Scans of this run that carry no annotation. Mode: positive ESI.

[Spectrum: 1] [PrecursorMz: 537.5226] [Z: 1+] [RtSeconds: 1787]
mass/charge   rel. int.
   155.1995        12.1
   211.1465        14.2
   249.2037        10.2
   267.2172        18.9
   271.2675        11.5
   281.1513        18.9
   311.3028       100.0
   469.2187        14.6
   519.5008        41.3
   520.1968        14.5

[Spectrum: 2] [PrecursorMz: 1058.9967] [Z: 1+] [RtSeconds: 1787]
mass/charge   rel. int.
   803.0817         6.6
   806.7717         5.4
   901.2807         5.7
  1015.7216         5.2
  1023.1016        11.9
  1027.3201         8.6
  1031.7751         6.1
  1040.3088         4.9
  1041.0659       100.0
  1041.9674        45.2

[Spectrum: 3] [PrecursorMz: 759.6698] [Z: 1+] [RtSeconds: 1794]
mass/charge   rel. int.
   665.6620        29.5
   683.6581        42.2
   684.4232         1.5
   701.6594       100.0
   702.3934         3.2
   741.7590         3.3

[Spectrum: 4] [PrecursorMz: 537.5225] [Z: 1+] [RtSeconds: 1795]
mass/charge   rel. int.
   123.1458        40.2
   137.1607        30.8
   155.1614        31.6
   235.1800        35.2
   249.2119        46.0
   267.2005        88.7
   271.3386        43.9
   468.6659        33.6
   519.5049       100.0
   520.2613        67.9

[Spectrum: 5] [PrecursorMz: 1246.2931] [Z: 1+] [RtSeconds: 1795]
mass/charge   rel. int.
   557.7020         2.1
   595.7869         2.5
   615.6813         7.7
   633.7921         4.4
   651.7212         9.5
   669.6650       100.0
  1172.4536         2.5
  1210.3149         5.3
  1228.3501        73.8
  1229.3109         3.1

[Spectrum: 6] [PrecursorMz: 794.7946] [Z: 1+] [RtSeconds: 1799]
mass/charge   rel. int.
   138.1237        63.6
   276.2699        68.7
   310.0949        73.1
   327.6785        59.7
   372.9955        62.3
   537.4953       100.0
   545.6261        61.2
   557.0731        59.1
   771.5109        63.9
   776.8756        69.7

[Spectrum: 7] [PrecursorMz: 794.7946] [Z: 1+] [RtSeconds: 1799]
mass/charge   rel. int.
   521.6050        11.5
   535.6377        34.9
   538.5639         8.0
   681.1397         8.4
   735.0422        13.6
   766.6080        11.6
   767.7654         9.2
   776.0957        30.8
   776.7928       100.0
   777.5400        38.0

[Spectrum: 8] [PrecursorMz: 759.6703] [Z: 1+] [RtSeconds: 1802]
mass/charge   rel. int.
   665.5983        31.5
   683.6121        39.3
   684.2905         1.6
   701.6098       100.0
   702.2998         3.6
   741.8708         2.3

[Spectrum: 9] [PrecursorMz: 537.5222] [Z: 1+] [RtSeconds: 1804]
mass/charge   rel. int.
   123.0386        27.5
   141.1320        24.2
   155.1922        31.2
   211.2639        34.4
   249.2204        24.4
   267.3207        53.8
   309.3823        25.2
   311.2689       100.0
   519.4125        28.5
   520.2274        38.0

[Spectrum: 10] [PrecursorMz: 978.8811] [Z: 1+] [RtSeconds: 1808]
mass/charge   rel. int.
   268.3142         1.2
   282.2888         9.5
   393.3169         1.7
   657.7896         2.1
   679.6182       100.0
   680.3166         2.7
   693.6403        10.4
   960.2217         1.5
   961.0923         6.9
   961.9427        12.4

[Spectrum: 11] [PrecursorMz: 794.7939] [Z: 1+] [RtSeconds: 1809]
mass/charge   rel. int.
   507.5827        28.8
   521.7240        13.3
   535.6030        25.5
   540.6334        10.4
   735.4810        15.7
   764.9026         9.2
   769.0228        21.4
   776.6982       100.0
   777.6020        42.7
   778.5750        13.8

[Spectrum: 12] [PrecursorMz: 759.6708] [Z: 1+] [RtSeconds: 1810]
mass/charge   rel. int.
   665.6790        33.6
   683.6850        44.7
   684.4450         1.7
   701.6756       100.0
   702.3993         3.4
   741.8030         3.6

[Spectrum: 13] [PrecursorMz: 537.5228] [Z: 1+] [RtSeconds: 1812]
mass/charge   rel. int.
   123.0610        18.7
   141.1139        22.6
   155.1629        19.7
   211.2102        29.2
   249.2216        27.8
   311.3079        39.0
   469.2885        27.4
   519.4344        44.2
   520.2079        42.1
   537.5154       100.0

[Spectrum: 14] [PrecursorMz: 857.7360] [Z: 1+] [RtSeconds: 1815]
mass/charge   rel. int.
   151.0751        12.5
   165.0907       100.0
   175.0751        28.5
   177.0907        15.0
   179.1063        42.7
   189.0907         9.6
   219.1375         8.0
   441.3720        50.6
   443.3875        15.3
   591.4403        11.1

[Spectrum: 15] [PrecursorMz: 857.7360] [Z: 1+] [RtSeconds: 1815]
mass/charge   rel. int.
   179.0573         2.6
   415.3795         3.6
   417.4301         3.1
   429.4381         3.8
   441.3973       100.0
   443.4149        19.3
   579.5818         2.8
   591.4830        85.8
   593.4415        13.1
   839.8267        11.7

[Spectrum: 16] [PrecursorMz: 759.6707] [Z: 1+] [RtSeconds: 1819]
mass/charge   rel. int.
   665.6678        33.9
   683.6811        43.8
   684.3567         1.8
   701.6443       100.0
   702.4467         2.8
   741.6509         3.1

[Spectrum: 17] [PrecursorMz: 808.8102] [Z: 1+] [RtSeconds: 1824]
mass/charge   rel. int.
   217.1132         2.9
   423.3245         7.5
   521.5282         8.2
   535.5002         5.4
   549.6778         8.6
   749.5780         3.3
   773.8906         3.7
   790.6655        18.3
   791.7538         8.3
   808.8014       100.0

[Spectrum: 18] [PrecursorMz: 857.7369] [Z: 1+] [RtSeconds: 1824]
mass/charge   rel. int.
   151.0751        13.0
   165.0907       100.0
   175.0751        26.2
   177.0907        12.9
   179.1064        40.9
   189.0907         8.1
   205.1222         7.3
   441.3722        53.4
   443.3875        15.7
   591.4400        11.3

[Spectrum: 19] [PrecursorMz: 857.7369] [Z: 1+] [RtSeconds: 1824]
mass/charge   rel. int.
   415.3612         4.1
   417.3846         3.4
   429.3127         4.3
   441.3636       100.0
   443.4001        20.4
   577.4591         2.6
   579.4038         2.6
   591.4208        82.4
   593.4255         9.9
   839.6467         8.3

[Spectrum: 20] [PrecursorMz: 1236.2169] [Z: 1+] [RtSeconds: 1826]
mass/charge   rel. int.
   553.6245        12.6
   571.5864         5.8
   609.6440         7.4
   627.6619        23.8
   629.6783         8.0
   645.7109        10.8
   663.6485       100.0
   665.6998        27.7
  1200.4209         6.9
  1218.2451        80.4

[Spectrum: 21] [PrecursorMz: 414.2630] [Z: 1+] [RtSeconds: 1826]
mass/charge   rel. int.
   109.0388         4.2
   199.9581         2.8
   216.0105        19.8
   217.0741         4.6
   241.2379         3.3
   255.2186         5.1
   259.1656         3.8
   395.3706        40.6
   396.2484       100.0
   397.2417        57.4

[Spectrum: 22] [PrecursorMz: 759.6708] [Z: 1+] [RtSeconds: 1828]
mass/charge   rel. int.
   665.6219        31.1
   683.6259        42.4
   701.6257       100.0
   702.4922         3.0
   741.1425         1.1
   741.8052         1.9

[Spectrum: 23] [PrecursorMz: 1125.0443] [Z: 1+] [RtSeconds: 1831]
mass/charge   rel. int.
   882.8482         5.8
  1056.7836         4.5
  1065.2874         5.1
  1079.0985         5.2
  1081.1901         5.6
  1089.2944         8.7
  1090.2822         5.0
  1095.1632         4.3
  1107.1056       100.0
  1108.1116         6.3

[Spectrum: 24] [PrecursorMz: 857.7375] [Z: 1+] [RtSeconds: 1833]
mass/charge   rel. int.
   151.0750        14.4
   165.0906       100.0
   175.0751        27.3
   177.0907        14.3
   179.1063        43.4
   189.0906         8.5
   205.1218         7.1
   441.3719        53.8
   443.3871        15.8
   591.4398        12.1

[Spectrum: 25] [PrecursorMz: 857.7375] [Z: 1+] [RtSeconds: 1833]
mass/charge   rel. int.
   179.0108         2.4
   415.4160         4.0
   417.3808         3.7
   429.4882         3.6
   441.3921       100.0
   443.3571        19.0
   579.4934         2.7
   591.4590        77.2
   593.4654        11.2
   839.8366        11.8

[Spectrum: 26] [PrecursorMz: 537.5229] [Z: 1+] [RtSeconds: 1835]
mass/charge   rel. int.
   141.1576        11.3
   155.1266        15.5
   211.1870        21.1
   249.2642        16.6
   267.2363        28.3
   311.3514        40.2
   469.4340        16.8
   519.3738        46.3
   520.1580        13.8
   537.5203       100.0

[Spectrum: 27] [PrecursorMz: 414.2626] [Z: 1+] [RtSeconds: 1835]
mass/charge   rel. int.
   109.0965         4.5
   216.0236        14.9
   241.2753         2.7
   255.1990         3.2
   273.2711         2.6
   297.3723         3.3
   395.3736        35.7
   396.2711        93.9
   397.2843        57.6
   414.2580       100.0

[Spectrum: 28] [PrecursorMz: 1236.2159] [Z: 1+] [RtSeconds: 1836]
mass/charge   rel. int.
   553.6066         9.1
   609.7108         5.2
   627.6949        15.3
   629.6109         6.3
   645.6243         9.8
   663.6153        78.2
   665.5842        25.0
   958.0139         5.5
  1200.2643         9.3
  1218.1924       100.0

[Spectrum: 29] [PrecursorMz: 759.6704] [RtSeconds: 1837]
mass/charge   rel. int.
   665.6752        32.7
   683.6783        46.9
   684.3524         1.4
   701.6802       100.0
   702.3607         3.4
   741.2934         1.5
   741.9649         1.9

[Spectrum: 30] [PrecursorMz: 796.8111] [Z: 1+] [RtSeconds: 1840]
mass/charge   rel. int.
   290.3145        14.0
   304.3325        11.4
   514.6966        13.2
   528.5228        11.4
   542.6744        79.1
   665.8243        25.8
   766.8405        12.0
   768.9562        18.1
   778.8604       100.0
   779.8112        22.4

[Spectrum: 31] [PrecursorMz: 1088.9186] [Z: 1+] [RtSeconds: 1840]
mass/charge   rel. int.
   510.5438         3.0
   528.5361        13.6
   546.5671        68.9
   560.5984         1.2
   602.5390         2.5
  1017.0368         1.6
  1035.0325         6.1
  1053.0204        25.1
  1071.0154       100.0
  1072.0446         1.6

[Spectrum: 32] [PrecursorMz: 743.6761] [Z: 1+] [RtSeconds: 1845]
mass/charge   rel. int.
   667.6445        72.8
   674.2752         7.7
   675.3703         2.3
   685.6061       100.0
   686.3465         4.4
   707.7513         1.8
   715.9932         1.9
   724.8101         3.9
   725.6752        15.7
   726.4526         4.6

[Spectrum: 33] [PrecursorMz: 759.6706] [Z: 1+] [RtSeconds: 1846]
mass/charge   rel. int.
   665.7637        30.9
   683.6704        42.2
   684.6324         1.2
   701.6852       100.0
   702.4731         3.6
   741.8040         2.5

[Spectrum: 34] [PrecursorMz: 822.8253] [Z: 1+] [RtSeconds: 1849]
mass/charge   rel. int.
    95.0851       100.0
    98.8617        56.5
   135.1165        61.1
   184.0740        55.4
   184.8388        54.2
   314.7085        60.9
   470.2438        53.8
   479.9005        60.7
   707.4865        61.0
   795.4628        66.6

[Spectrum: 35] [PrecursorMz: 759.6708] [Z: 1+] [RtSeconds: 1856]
mass/charge   rel. int.
   665.6674        32.1
   683.6660        42.7
   701.6374       100.0
   702.5991         1.5
   741.1472         1.0
   741.8054         1.4

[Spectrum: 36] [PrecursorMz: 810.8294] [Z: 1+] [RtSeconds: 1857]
mass/charge   rel. int.
   809.8397         1.2
   810.2642         0.5
   810.3350         0.5
   810.4047         0.6
   810.4779         0.6
   810.5392         0.8
   810.8419       100.0
   811.1326         0.5
   811.2068         0.6
   811.2747         0.6

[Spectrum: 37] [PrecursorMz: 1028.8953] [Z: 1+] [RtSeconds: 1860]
mass/charge   rel. int.
   475.4542         2.5
   500.4579         3.6
   528.5635         1.8
   542.5586         7.3
   800.8044         1.7
   818.8214         2.5
   974.9673         8.3
   992.9618        31.6
  1010.9860       100.0
  1012.1364         2.6

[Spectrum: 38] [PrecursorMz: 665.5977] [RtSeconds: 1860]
mass/charge   rel. int.
   105.0694         5.3
   355.2989         8.0
   381.3834        10.7
   383.3984        11.3
   384.3254       100.0
   401.3517        27.7
   553.3335         5.1
   609.3964         4.3
   647.6436        45.7
   665.5925        12.4

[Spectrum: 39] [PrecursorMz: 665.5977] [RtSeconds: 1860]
mass/charge   rel. int.
   384.3192        48.2
   401.3284        78.9
   552.3818         2.5
   553.3676         4.5
   608.6148        10.5
   609.4511        37.0
   630.6971         1.9
   646.8432         9.6
   647.6956       100.0
   648.6447         4.1

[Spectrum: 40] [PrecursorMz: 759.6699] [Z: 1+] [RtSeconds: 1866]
mass/charge   rel. int.
   102.1276         5.8
   161.9367         3.3
   228.2318         3.9
   348.1760         3.7
   355.2935         4.3
   384.3255       100.0
   401.3516        72.8
   440.7905         3.3
   655.2406         4.1
   665.5975        24.0

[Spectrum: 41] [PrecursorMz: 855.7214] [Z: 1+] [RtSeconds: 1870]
mass/charge   rel. int.
   191.0701        15.6
   311.1274        19.5
   323.1275        36.0
   325.1429        63.3
   337.1431        10.4
   365.1741         9.6
   576.4167        17.1
   577.4247        17.4
   589.4243        96.9
   855.7192       100.0

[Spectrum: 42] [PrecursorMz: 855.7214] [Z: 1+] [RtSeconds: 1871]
mass/charge   rel. int.
   311.1328         3.5
   323.1072         4.8
   325.1166        22.1
   576.5615         3.7
   577.4660        14.6
   589.4413       100.0
   590.2758         3.9
   827.7955        16.4
   837.8384        15.3
   838.6219         7.0

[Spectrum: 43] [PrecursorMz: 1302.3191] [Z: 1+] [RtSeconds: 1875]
mass/charge   rel. int.
   613.7712         5.7
   615.6337        13.5
   651.6320        18.4
   669.6973        13.8
   707.6903        13.8
   725.7744        26.1
   743.7175        25.1
  1228.3744        31.9
  1266.2639         7.0
  1284.2972       100.0

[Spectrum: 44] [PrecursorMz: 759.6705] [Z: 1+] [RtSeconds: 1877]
mass/charge   rel. int.
   665.6174        29.8
   683.6284        43.5
   701.6005       100.0
   702.6592         2.9
   741.5801         2.4

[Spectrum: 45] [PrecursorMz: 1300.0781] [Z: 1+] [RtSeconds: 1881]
mass/charge   rel. int.
   853.7763        11.8
   855.7765        31.8
   856.8072         8.3
   857.8639         7.6
   870.8076         9.8
   871.8266        18.5
  1001.8946        10.7
  1015.8245        10.6
  1264.1801        12.5
  1282.1261       100.0

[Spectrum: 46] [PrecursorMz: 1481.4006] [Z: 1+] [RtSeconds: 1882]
mass/charge   rel. int.
   121.8848        78.0
   135.9072        79.0
   148.9986        83.3
   559.7056       100.0
   879.1888        84.8
   939.0995        79.8
  1004.1684        81.7
  1079.0989        91.0
  1115.6067        81.0
  1479.8719        83.9

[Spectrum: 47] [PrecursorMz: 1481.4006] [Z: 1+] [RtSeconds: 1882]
mass/charge   rel. int.
   931.8351        15.7
  1134.6763        13.5
  1199.1921        12.1
  1414.0261        11.7
  1423.6833        20.2
  1445.2422        17.6
  1449.2372        16.7
  1462.9220       100.0
  1463.6434        36.6
  1464.3167        44.3

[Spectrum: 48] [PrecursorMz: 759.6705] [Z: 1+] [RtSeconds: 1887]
mass/charge   rel. int.
   665.0859         2.5
   665.7035        25.9
   666.5023         1.0
   683.6636        40.8
   684.3891         1.2
   701.6702       100.0
   741.7371         2.1

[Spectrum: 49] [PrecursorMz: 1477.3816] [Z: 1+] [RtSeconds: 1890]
mass/charge   rel. int.
  1475.3622       100.0
  1475.8326        79.0

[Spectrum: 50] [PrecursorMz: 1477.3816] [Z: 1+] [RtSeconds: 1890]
mass/charge   rel. int.
  1458.4731        26.5
  1459.2828       100.0
  1460.2581        34.3

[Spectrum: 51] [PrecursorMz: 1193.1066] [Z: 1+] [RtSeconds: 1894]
mass/charge   rel. int.
   908.7078         6.3
   911.1121         6.9
   926.9703         6.7
  1135.2241         7.5
  1153.2115         6.0
  1157.1205         8.4
  1158.2341         9.0
  1160.9354         6.9
  1175.1017       100.0
  1175.9275        22.9

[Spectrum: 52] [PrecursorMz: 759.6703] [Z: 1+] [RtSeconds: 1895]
mass/charge   rel. int.
   102.1274         4.1
   355.3036         4.7
   362.2068         3.6
   384.3255       100.0
   401.3516        70.1
   526.1705         4.1
   634.6177         3.6
   661.6055         3.7
   665.5980        22.2
   667.2534         3.8

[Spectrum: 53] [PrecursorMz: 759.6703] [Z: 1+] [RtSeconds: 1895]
mass/charge   rel. int.
   665.5858        31.7
   683.6131        41.6
   684.2952         1.4
   701.6115       100.0
   702.3290         3.2
   741.7770         1.3

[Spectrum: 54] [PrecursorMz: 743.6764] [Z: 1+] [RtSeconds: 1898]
mass/charge   rel. int.
   667.0454         7.6
   667.6892        70.7
   674.3212        10.3
   675.3252         4.1
   685.5936       100.0
   686.2786         4.4
   687.0541         1.6
   724.8879         4.0
   725.6458        11.0
   726.5327         4.0

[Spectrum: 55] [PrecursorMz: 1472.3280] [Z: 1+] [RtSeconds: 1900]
mass/charge   rel. int.
   213.9701        86.2
   300.7510        85.6
   314.1136        82.0
   327.1046        85.3
   477.8356        84.2
   596.2634        84.5
   658.4575        82.5
   716.7422        95.6
   822.9022       100.0
  1164.3057        82.2

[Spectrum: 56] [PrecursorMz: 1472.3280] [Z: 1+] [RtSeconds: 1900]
mass/charge   rel. int.
   747.6802        15.4
  1186.2279        11.4
  1415.0753        19.1
  1419.0195         9.8
  1421.7937         9.4
  1438.8228         7.6
  1444.3368         7.4
  1454.5933        20.4
  1455.4205       100.0
  1456.3322        41.6

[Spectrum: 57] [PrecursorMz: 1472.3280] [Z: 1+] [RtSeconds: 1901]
mass/charge   rel. int.
   977.3381        10.5
  1185.1150        20.9
  1213.1099        15.0
  1412.3313        14.6
  1414.2434        14.2
  1435.3488        12.6
  1436.6216        15.2
  1453.8462        68.0
  1454.5631       100.0
  1455.4156        56.7

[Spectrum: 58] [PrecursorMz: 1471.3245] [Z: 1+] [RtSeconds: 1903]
mass/charge   rel. int.
  1059.1119        13.1
  1104.7610        12.3
  1225.5681        11.9
  1264.5348        13.4
  1311.9534        12.8
  1430.3851        11.9
  1438.9471        12.5
  1442.4791        29.6
  1453.2360       100.0
  1454.2346        30.1

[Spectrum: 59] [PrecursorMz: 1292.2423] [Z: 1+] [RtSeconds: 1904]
mass/charge   rel. int.
   553.6298        19.0
   627.6721        21.8
   645.6438        22.6
   701.6684        26.2
   719.7015        26.9
   737.7151        41.9
  1200.2388        21.4
  1218.2551        34.6
  1256.2881        23.7
  1274.2906       100.0

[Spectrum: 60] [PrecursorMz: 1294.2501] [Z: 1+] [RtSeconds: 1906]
mass/charge   rel. int.
   702.7928        11.7
   720.7192        14.1
   737.6819        12.3
   738.7443        23.7
   739.7467        15.3
  1202.3119        17.9
  1220.3196        29.2
  1258.2821        22.8
  1276.3021       100.0
  1294.2361        22.9

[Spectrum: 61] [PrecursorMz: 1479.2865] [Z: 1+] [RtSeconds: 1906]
mass/charge   rel. int.
  1477.0055         1.4
  1477.1747         1.5
  1477.3470         1.7
  1477.5189         1.8
  1477.6892         1.6
  1479.2863       100.0

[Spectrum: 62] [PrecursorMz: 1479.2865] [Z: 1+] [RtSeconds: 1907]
mass/charge   rel. int.
  1478.4850       100.0
  1479.2822        37.7

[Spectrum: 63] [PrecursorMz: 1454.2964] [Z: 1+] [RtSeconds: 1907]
mass/charge   rel. int.
   847.3655        27.9
   848.1925        16.6
   972.9066        15.2
  1185.1407        14.9
  1303.2113        16.0
  1417.3918        14.3
  1419.4728        19.5
  1423.5702        16.4
  1437.2809       100.0
  1438.1818        43.4

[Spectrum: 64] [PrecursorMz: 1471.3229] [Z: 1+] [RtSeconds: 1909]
mass/charge   rel. int.
   746.7674       100.0
   853.6553        26.6
   861.9230        19.6
   872.8019        18.1
   983.8600        15.0
  1253.3679        18.1
  1402.5465        15.6
  1415.2164        16.6
  1454.9788        26.9
  1455.6476        23.9

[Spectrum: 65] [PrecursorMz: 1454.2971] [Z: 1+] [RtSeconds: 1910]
mass/charge   rel. int.
   847.1416        37.5
   900.4886        23.9
  1057.6605        15.5
  1155.9818        17.8
  1304.3115        19.7
  1342.5415        19.5
  1394.4473        22.8
  1408.4517        63.7
  1436.1017       100.0
  1437.0065        45.2

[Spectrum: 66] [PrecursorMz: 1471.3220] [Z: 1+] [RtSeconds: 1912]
mass/charge   rel. int.
   701.0140        70.6
  1025.9824        52.5
  1044.0554        51.2
  1173.2864       100.0
  1218.2242        42.5
  1227.0818        36.0
  1298.4061        52.0
  1342.5524        44.4
  1411.9801        45.4
  1454.7681        97.1

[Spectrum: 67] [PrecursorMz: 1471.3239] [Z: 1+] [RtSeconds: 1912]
mass/charge   rel. int.
   549.3977        37.1
   705.8912        44.9
   793.7950        33.7
   858.7930        29.3
  1156.5254        29.9
  1268.7662        46.3
  1384.8920        25.2
  1426.1777        33.6
  1436.9329        45.4
  1449.3485       100.0

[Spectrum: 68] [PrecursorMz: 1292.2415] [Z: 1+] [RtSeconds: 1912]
mass/charge   rel. int.
   553.6097        21.5
   627.7572        20.0
   645.6902        19.7
   701.7432        28.4
   719.7370        30.9
   737.7374        47.7
  1200.3136        21.2
  1218.2948        30.5
  1256.3872        30.8
  1274.3086       100.0

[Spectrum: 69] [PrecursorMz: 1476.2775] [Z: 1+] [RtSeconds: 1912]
mass/charge   rel. int.
  1452.8512        79.9
  1473.2426        74.3
  1473.5778        72.6
  1473.7528        77.8
  1473.9167        71.9
  1474.0876        78.9
  1474.2671        93.5
  1474.4336        91.7
  1474.6024        91.0
  1474.7751       100.0

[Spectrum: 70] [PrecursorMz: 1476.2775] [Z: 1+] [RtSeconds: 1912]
mass/charge   rel. int.
  1167.9451         9.0
  1221.2455         9.6
  1275.8695         9.2
  1315.5304       100.0
  1316.4485        31.5
  1317.4968        13.2
  1358.5629        16.5
  1446.5437         9.6
  1459.6050        31.2
  1460.4021        34.9

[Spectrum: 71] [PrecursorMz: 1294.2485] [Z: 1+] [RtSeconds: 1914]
mass/charge   rel. int.
   646.6913        11.6
   702.7478        12.2
   720.6960        16.3
   737.7297        12.2
   738.7233        25.3
   739.7280        16.9
  1202.2996        15.0
  1220.2045        32.1
  1258.4323        24.2
  1276.2648       100.0

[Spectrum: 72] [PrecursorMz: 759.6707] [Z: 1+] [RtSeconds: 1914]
mass/charge   rel. int.
   665.6620        30.0
   683.6212        40.8
   684.3020         1.5
   701.6614       100.0
   741.4817         1.6

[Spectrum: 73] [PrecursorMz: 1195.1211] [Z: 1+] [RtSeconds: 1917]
mass/charge   rel. int.
   873.9731         3.2
   900.8118         3.1
   915.9265         3.2
   916.8230         4.2
   938.8138         3.4
  1151.0746         2.7
  1167.1730         3.3
  1177.0233        32.3
  1178.0286        21.5
  1195.1301       100.0

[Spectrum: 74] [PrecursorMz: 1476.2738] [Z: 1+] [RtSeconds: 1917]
mass/charge   rel. int.
  1475.1537         0.5
  1475.2787         0.5
  1475.4851         0.6
  1475.6124         0.7
  1476.2748       100.0

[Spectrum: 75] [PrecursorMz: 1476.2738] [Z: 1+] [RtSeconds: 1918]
mass/charge   rel. int.
  1476.5260       100.0

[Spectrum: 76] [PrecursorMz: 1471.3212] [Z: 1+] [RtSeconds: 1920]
mass/charge   rel. int.
   605.3327        13.6
  1168.2102        16.5
  1426.3672        15.4
  1440.3906        11.3
  1443.2980        12.6
  1453.3936        14.5
  1454.3455        56.2
  1455.2188        26.3
  1459.1501        16.1
  1471.3260       100.0

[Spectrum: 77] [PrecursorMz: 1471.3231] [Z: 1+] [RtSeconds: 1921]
mass/charge   rel. int.
   843.8428        21.3
   960.6621        21.1
  1186.0035        18.0
  1228.2759        20.0
  1403.1591        25.6
  1413.6982        18.8
  1415.0774        19.5
  1453.0826       100.0
  1453.8760        74.6
  1454.9012        19.3

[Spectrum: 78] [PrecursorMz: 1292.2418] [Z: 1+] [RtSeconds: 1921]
mass/charge   rel. int.
   553.7847        18.6
   609.7186        21.9
   627.6967        17.9
   645.7571        20.9
   701.7236        29.4
   719.7377        31.4
   737.7503        33.2
  1218.2684        36.3
  1256.2861        26.5
  1274.2672       100.0

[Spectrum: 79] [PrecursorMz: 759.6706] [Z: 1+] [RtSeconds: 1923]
mass/charge   rel. int.
   665.6655        31.6
   683.6609        42.4
   701.6565       100.0
   702.5016         3.5
   741.6790         1.3

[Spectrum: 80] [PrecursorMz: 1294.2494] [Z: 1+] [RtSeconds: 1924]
mass/charge   rel. int.
   702.7498         7.8
   720.7393         8.3
   738.7281        14.3
   739.8115        13.6
   880.5275        18.7
  1202.2905         9.7
  1220.3237        14.9
  1258.3412        14.2
  1276.2380        77.6
  1294.2389       100.0

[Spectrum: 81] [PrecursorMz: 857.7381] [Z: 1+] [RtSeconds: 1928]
mass/charge   rel. int.
   151.0751        14.8
   165.0907       100.0
   175.0751        29.5
   177.0907        15.1
   179.1064        44.1
   189.0907         9.5
   441.3720        48.6
   443.3874        15.3
   591.4400        11.4
   839.8560        14.5

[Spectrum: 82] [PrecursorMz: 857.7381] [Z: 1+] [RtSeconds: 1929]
mass/charge   rel. int.
   415.4868         4.5
   417.3558         2.6
   429.4075         3.6
   441.3544       100.0
   443.3940        20.8
   591.4156        83.9
   593.4529        10.4
   633.5418         2.6
   839.2761         4.1
   839.9105        23.5

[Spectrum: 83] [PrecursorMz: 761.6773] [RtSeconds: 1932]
mass/charge   rel. int.
   495.4149         2.0
   666.7185         7.1
   667.6787        31.3
   684.8672        12.7
   685.6611        39.4
   692.2903         2.5
   702.8487        30.0
   703.6950       100.0
   743.6174        10.3
   744.6863         2.2

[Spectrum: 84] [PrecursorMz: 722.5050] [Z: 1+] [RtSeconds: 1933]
mass/charge   rel. int.
   291.1585         2.7
   409.3852         5.6
   410.3487         4.7
   654.3754         6.0
   661.5203         3.1
   663.7084         4.1
   664.7262         4.3
   703.8495         7.7
   704.8163        16.4
   705.5242       100.0

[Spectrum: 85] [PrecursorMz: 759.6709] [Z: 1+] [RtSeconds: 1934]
mass/charge   rel. int.
    97.9556         3.4
   102.1270         5.3
   184.0734         4.5
   308.7492         3.8
   373.9067         3.4
   384.3251       100.0
   401.3514        84.2
   427.9407         3.7
   504.7843         3.4
   665.5977        25.5

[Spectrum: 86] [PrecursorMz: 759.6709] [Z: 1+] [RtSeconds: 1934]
mass/charge   rel. int.
   665.6082        27.7
   683.6136        41.1
   684.3534         1.5
   701.6315       100.0
   702.6706         2.5
   741.4955         1.3

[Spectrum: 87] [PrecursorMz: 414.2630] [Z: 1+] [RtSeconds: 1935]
mass/charge   rel. int.
   109.1136         4.0
   200.0547         2.9
   216.0509        18.4
   217.0503         2.9
   255.1861         4.1
   260.3237         2.6
   395.3673        30.3
   396.2421       100.0
   397.2572        55.4
   397.8653         3.3

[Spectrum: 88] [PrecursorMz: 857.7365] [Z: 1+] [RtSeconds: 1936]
mass/charge   rel. int.
   151.0751        13.5
   165.0907       100.0
   175.0750        25.6
   177.0907        14.1
   179.1063        42.0
   189.0907         8.2
   219.1373         7.0
   441.3720        54.1
   443.3872        17.1
   591.4395        11.6

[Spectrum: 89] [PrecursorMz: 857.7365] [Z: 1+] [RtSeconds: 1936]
mass/charge   rel. int.
   189.0648         2.3
   415.3970         3.6
   429.3507         2.8
   441.3787       100.0
   443.3901        19.4
   577.4896         2.2
   590.4297         2.2
   591.4803        81.0
   593.4958        10.8
   839.7578         4.4

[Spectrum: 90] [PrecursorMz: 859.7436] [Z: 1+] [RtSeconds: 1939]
mass/charge   rel. int.
   151.0752        16.0
   165.0907       100.0
   166.0941        39.6
   175.0751        25.8
   177.0909        14.9
   179.1064        41.2
   180.1098        16.6
   441.3719        18.4
   442.3752        38.8
   443.3799        26.0

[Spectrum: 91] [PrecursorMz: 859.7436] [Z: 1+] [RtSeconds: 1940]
mass/charge   rel. int.
   441.4005        53.4
   442.3947       100.0
   443.3841        62.9
   444.4091        20.2
   591.4979        19.8
   592.4866        76.3
   593.4792        81.9
   594.5591        10.4
   595.5077         9.1
   841.7292        26.1

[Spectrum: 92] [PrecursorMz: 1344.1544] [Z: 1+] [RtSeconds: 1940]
mass/charge   rel. int.
   204.9440        39.8
   245.7447        45.8
   374.2142        39.9
   473.3562        54.9
   827.2213        43.2
   858.3109        38.6
   883.7075        79.7
   901.7281       100.0
  1007.4046        39.5
  1110.8855        41.8

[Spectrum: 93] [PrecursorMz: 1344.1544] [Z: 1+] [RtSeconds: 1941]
mass/charge   rel. int.
   441.3688         4.4
   591.5651         3.3
   857.7264       100.0
   901.9036        14.7
  1286.1047        32.1
  1290.1498         2.9
  1308.0525         4.6
  1312.0502         2.9
  1326.0896        37.5
  1327.0048         6.8

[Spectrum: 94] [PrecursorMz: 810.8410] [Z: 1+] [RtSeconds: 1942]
mass/charge   rel. int.
   809.8476         0.7
   809.9001         0.5
   810.3323         0.6
   810.4739         0.6
   810.5439         0.7
   810.6036         0.6
   810.8421       100.0
   811.1387         0.6
   811.2023         0.6
   811.2772         0.6

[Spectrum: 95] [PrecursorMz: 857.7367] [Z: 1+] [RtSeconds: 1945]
mass/charge   rel. int.
   151.0751        12.1
   165.0907       100.0
   175.0751        26.3
   177.0907        12.8
   179.1064        42.5
   189.0908         8.1
   219.1376         7.5
   441.3722        51.8
   443.3875        15.9
   591.4398        11.2

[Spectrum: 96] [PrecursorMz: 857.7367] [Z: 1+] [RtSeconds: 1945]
mass/charge   rel. int.
   189.0453         2.6
   415.3477         3.9
   417.3962         2.8
   429.4627         3.7
   441.3811       100.0
   443.4097        18.5
   591.4818        86.0
   593.4794        10.8
   633.3786         2.7
   839.8557         4.1

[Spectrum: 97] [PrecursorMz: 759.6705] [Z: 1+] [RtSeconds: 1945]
mass/charge   rel. int.
   665.6615        33.5
   683.6774        42.2
   701.6528       100.0
   702.3063         3.8
   741.4949         1.6

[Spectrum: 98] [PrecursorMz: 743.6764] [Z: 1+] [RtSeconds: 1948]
mass/charge   rel. int.
   473.4118         1.5
   667.0463         4.3
   667.7142        71.4
   674.3701        12.5
   675.3732         4.7
   685.6361       100.0
   686.4585         1.7
   724.9825         2.4
   725.7472         8.1
   726.6245         3.1

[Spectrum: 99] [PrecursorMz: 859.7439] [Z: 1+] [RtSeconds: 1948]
mass/charge   rel. int.
   151.0752        15.2
   165.0907       100.0
   166.0941        36.3
   175.0751        27.5
   177.0907        15.0
   179.1064        41.2
   180.1097        21.0
   441.3718        16.3
   442.3750        31.6
   443.3799        22.0

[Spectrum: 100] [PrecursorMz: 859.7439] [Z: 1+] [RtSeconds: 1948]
mass/charge   rel. int.
   441.3722        48.5
   442.3785       100.0
   443.3591        68.3
   444.3706        19.4
   445.3786        10.9
   591.5096        20.0
   592.4713        68.1
   593.4635        78.3
   594.4415        10.8
   841.7953        18.1

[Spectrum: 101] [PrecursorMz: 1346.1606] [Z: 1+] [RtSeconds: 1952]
mass/charge   rel. int.
   857.8002        19.5
   858.8094        33.1
   859.8367        39.6
   901.8329         7.0
   902.7949        20.9
   903.8958        22.2
  1288.2036        34.8
  1310.0269         7.6
  1328.1267       100.0
  1329.1774        14.2

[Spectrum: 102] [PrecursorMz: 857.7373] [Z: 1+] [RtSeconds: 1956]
mass/charge   rel. int.
   151.0751        12.4
   165.0907       100.0
   175.0751        25.9
   177.0907        14.2
   179.1065        42.4
   189.0909         8.7
   219.1377         7.1
   441.3722        53.6
   443.3873        17.4
   591.4398        10.9

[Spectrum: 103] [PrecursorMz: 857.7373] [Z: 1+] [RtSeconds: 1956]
mass/charge   rel. int.
   179.0501         2.8
   189.0594         2.7
   415.3780         3.4
   417.3799         2.4
   429.3777         4.0
   441.3571       100.0
   443.3760        19.3
   591.4562        75.3
   593.5714        10.1
   839.7484         4.0

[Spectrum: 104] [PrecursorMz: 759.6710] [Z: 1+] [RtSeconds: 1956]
mass/charge   rel. int.
   665.6771        31.1
   683.6738        42.1
   701.6432       100.0
   702.4073         2.6
   741.4653         1.6

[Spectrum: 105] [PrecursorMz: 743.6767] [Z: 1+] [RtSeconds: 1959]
mass/charge   rel. int.
   473.3276         1.8
   667.6257        75.5
   668.3222         2.0
   674.3099        12.7
   675.3951         4.1
   685.6103       100.0
   686.3241         3.6
   724.8364         2.0
   725.6078         8.7
   726.5621         3.6

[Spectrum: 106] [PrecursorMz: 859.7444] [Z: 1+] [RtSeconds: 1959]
mass/charge   rel. int.
   151.0751        15.6
   165.0907       100.0
   166.0941        38.0
   175.0751        25.9
   177.0909        13.0
   179.1064        42.0
   180.1097        17.8
   441.3726        17.5
   442.3751        33.2
   443.3799        22.5

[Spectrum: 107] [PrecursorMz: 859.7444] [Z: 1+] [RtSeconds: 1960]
mass/charge   rel. int.
   441.3685        47.9
   442.3777       100.0
   443.3718        58.3
   444.3778        19.8
   445.4534        10.9
   591.4265        20.3
   592.4547        71.0
   593.4557        76.8
   594.4659        10.6
   841.7511        31.6

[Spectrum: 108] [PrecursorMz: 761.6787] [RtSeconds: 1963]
mass/charge   rel. int.
   666.7343         7.4
   667.6593        30.3
   684.6756        10.2
   685.6299        43.4
   701.6894         2.9
   702.6829        23.3
   703.6311       100.0
   704.3523         4.6
   743.5424         9.4
   744.5471         2.5

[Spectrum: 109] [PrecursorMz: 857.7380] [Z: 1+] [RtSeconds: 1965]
mass/charge   rel. int.
   179.0334         2.8
   415.3839         4.1
   417.3617         3.1
   429.4276         4.2
   441.3790       100.0
   443.4099        19.7
   579.4261         2.9
   591.4163        77.6
   593.4901        10.9
   839.6978         7.6

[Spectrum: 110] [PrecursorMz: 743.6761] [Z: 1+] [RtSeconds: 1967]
mass/charge   rel. int.
   109.1005        11.2
   221.0477        30.9
   237.0427        21.1
   383.1825        24.1
   384.3255        63.2
   386.3409        64.4
   401.3524        20.5
   403.3656        32.3
   605.2346       100.0
   674.3039        59.2

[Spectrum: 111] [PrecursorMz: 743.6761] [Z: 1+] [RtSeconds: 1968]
mass/charge   rel. int.
   667.0410         6.1
   667.7053        74.7
   674.3668        11.8
   675.3880         4.2
   685.0931        11.9
   685.6941       100.0
   686.5087         3.4
   725.0107         2.9
   725.6634        10.5
   726.5066         3.1

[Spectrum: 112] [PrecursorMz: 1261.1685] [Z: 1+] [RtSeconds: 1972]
mass/charge   rel. int.
   994.8982         8.0
  1192.5929        10.7
  1201.1560         9.2
  1202.9628         8.2
  1225.0504        11.4
  1229.2452         6.5
  1233.3564         8.0
  1242.4781         6.1
  1243.1835       100.0
  1244.0028        23.1

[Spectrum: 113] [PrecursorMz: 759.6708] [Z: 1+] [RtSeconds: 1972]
mass/charge   rel. int.
   102.1272         4.4
   123.1153         3.8
   164.8608         3.5
   184.0738         4.9
   221.8599         3.9
   355.2958         5.3
   384.3253       100.0
   401.3513        71.5
   437.7002         3.2
   665.5961        23.1

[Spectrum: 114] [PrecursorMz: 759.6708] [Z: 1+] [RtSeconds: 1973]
mass/charge   rel. int.
   665.6006        29.6
   683.6050        42.8
   701.6420       100.0
   702.8380         2.3
   741.5688         1.3

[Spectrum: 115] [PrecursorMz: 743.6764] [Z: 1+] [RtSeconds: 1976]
mass/charge   rel. int.
   667.0760         4.8
   667.7120        64.8
   674.3577        11.4
   675.3785         4.1
   685.6181       100.0
   686.4250         2.4
   687.3118         1.3
   724.8485         1.7
   725.6439         9.3
   726.5206         2.6

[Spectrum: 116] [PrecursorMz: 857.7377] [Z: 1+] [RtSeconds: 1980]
mass/charge   rel. int.
   151.0751        17.0
   165.0907       100.0
   175.0751        26.3
   177.0907        16.9
   179.1064        42.7
   189.0910        10.5
   219.1375         7.4
   441.3720        55.8
   443.3872        15.5
   591.4400        17.4

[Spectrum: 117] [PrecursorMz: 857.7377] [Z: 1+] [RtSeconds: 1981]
mass/charge   rel. int.
   415.4176         5.0
   429.4526         4.7
   441.4088       100.0
   443.4292        22.1
   577.5255         2.8
   579.5508         3.2
   591.4279        84.5
   593.5110        11.0
   633.6790         3.4
   839.8159        16.7

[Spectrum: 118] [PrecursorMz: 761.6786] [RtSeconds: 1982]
mass/charge   rel. int.
   495.3702         2.9
   666.7404         7.4
   667.6922        31.1
   684.8174        12.1
   685.6804        40.3
   686.2844         2.3
   702.8115        29.7
   703.6911       100.0
   704.4022         3.7
   743.6445        10.0

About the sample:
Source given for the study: soil microbial community
Instrument: LTQ Orbitrap Velos Pro
Time: 90 min after wet-up
Material: arid grassland soil
Treatment: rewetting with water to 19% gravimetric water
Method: LC-MS/MS positive mode, reversed-phase lipidomics
Study: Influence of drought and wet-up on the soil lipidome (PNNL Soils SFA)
